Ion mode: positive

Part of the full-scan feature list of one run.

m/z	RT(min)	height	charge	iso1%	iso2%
674.610	17.44	4.7e1	-	-	-
512.480	17.44	3.8e1	-	-	-
560.481	17.44	3.6e1	-	-	-
745.370	17.44	3.3e1	-	-	-
1040.417	17.44	3.1e1	-	-	-
457.288	17.44	1.5e1	-	-	-
727.303	17.45	3.6e1	-	-	-
688.613	17.45	3.4e1	-	-	-
965.349	17.45	3.1e1	-	-	-
533.445	17.45	2.2e1	-	-	-
728.657	17.45	1.8e1	-	-	-
582.550	17.45	5.7e1	-	-	-
1023.558	17.45	4.6e1	-	-	-
496.449	17.45	2.7e1	-	-	-
487.348	17.45	2.1e1	-	-	-
608.574	17.46	7.6e1	1	58	-
596.564	17.46	6.7e1	-	-	-
960.500	17.46	4.8e1	1	92	-
215.125	17.46	3.2e1	-	-	-
494.432	17.46	2.8e1	-	-	-
229.133	17.46	2.2e1	-	-	-
504.411	17.46	2.1e1	-	-	-
685.603	17.47	2.4e1	-	-	-
653.646	17.47	1.8e1	-	-	-
554.525	17.48	4.9e1	-	-	-
419.296	17.48	2.5e1	-	-	-
691.648	17.48	2.3e1	-	-	-
961.496	17.49	4.8e1	-	-	-
536.484	17.49	4.7e1	-	-	-
522.468	17.49	4.5e1	-	-	-
647.577	17.49	3.7e1	-	-	-
672.590	17.49	3.6e1	-	-	-
508.454	17.49	3.1e1	-	-	-
603.528	17.49	3.1e1	-	-	-
563.498	17.49	3.1e1	-	-	-
592.538	17.50	8.2e1	-	-	-
129.993	17.50	3.1e1	-	-	-
589.495	17.50	2.5e1	-	-	-
359.213	17.50	1.9e1	-	-	-
578.523	17.50	7.8e1	-	-	-
678.640	17.50	5.0e1	-	-	-
635.583	17.50	4.0e1	-	-	-
482.436	17.50	3.2e1	-	-	-
547.466	17.50	2.4e1	-	-	-
665.627	17.50	2.3e1	-	-	-
493.424	17.50	1.6e1	-	-	-
630.547	17.51	5.3e1	-	-	-
574.498	17.51	4.5e1	-	-	-
666.618	17.51	3.3e1	-	-	-
532.438	17.51	3.1e1	-	-	-
518.430	17.51	2.1e1	-	-	-
523.470	17.51	2.0e1	-	-	-
217.100	17.51	1.6e1	-	-	-
648.595	17.52	6.4e1	-	-	-
590.524	17.52	6.4e1	1	54	-
568.544	17.52	5.9e1	-	-	-
582.563	17.52	5.8e1	-	-	-
660.597	17.52	5.7e1	-	-	-
621.570	17.52	4.6e1	-	-	-
678.629	17.52	4.1e1	-	-	-
512.487	17.52	3.9e1	-	-	-
619.552	17.52	3.7e1	-	-	-
229.137	17.52	3.6e1	-	-	-
677.612	17.52	3.1e1	-	-	-
559.446	17.52	2.5e1	-	-	-
544.446	17.52	2.3e1	-	-	-
505.410	17.52	1.6e1	-	-	-
604.534	17.53	7.5e1	-	-	-
566.521	17.53	7.4e1	-	-	-
658.571	17.53	5.3e1	-	-	-
273.162	17.53	4.7e1	-	-	-
338.325	17.53	4.4e1	-	-	-
623.588	17.53	4.1e1	-	-	-
546.465	17.53	3.7e1	-	-	-
539.504	17.53	3.0e1	-	-	-
670.569	17.53	2.7e1	-	-	-
401.918	17.53	2.4e1	-	-	-
598.588	17.53	2.3e1	-	-	-
554.533	17.54	4.9e1	-	-	-
589.509	17.54	2.2e1	-	-	-
669.561	17.54	1.6e1	-	-	-
664.624	17.55	5.8e1	-	-	-
582.550	17.55	5.5e1	-	-	-
536.472	17.55	4.6e1	-	-	-
823.463	17.55	3.1e1	-	-	-
704.652	17.55	3.0e1	-	-	-
631.549	17.55	2.6e1	-	-	-
605.857	17.55	1.9e1	-	-	-
618.555	17.56	6.0e1	-	-	-
602.517	17.56	5.5e1	-	-	-
182.190	17.56	4.2e1	-	-	-
688.629	17.56	3.6e1	-	-	-
600.510	17.56	3.3e1	-	-	-
679.641	17.56	2.0e1	-	-	-
545.434	17.56	1.8e1	-	-	-
671.572	17.56	1.4e1	-	-	-
538.491	17.56	5.5e1	-	-	-
676.632	17.56	4.6e1	-	-	-
652.626	17.56	3.9e1	-	-	-
182.194	17.56	3.9e1	-	-	-
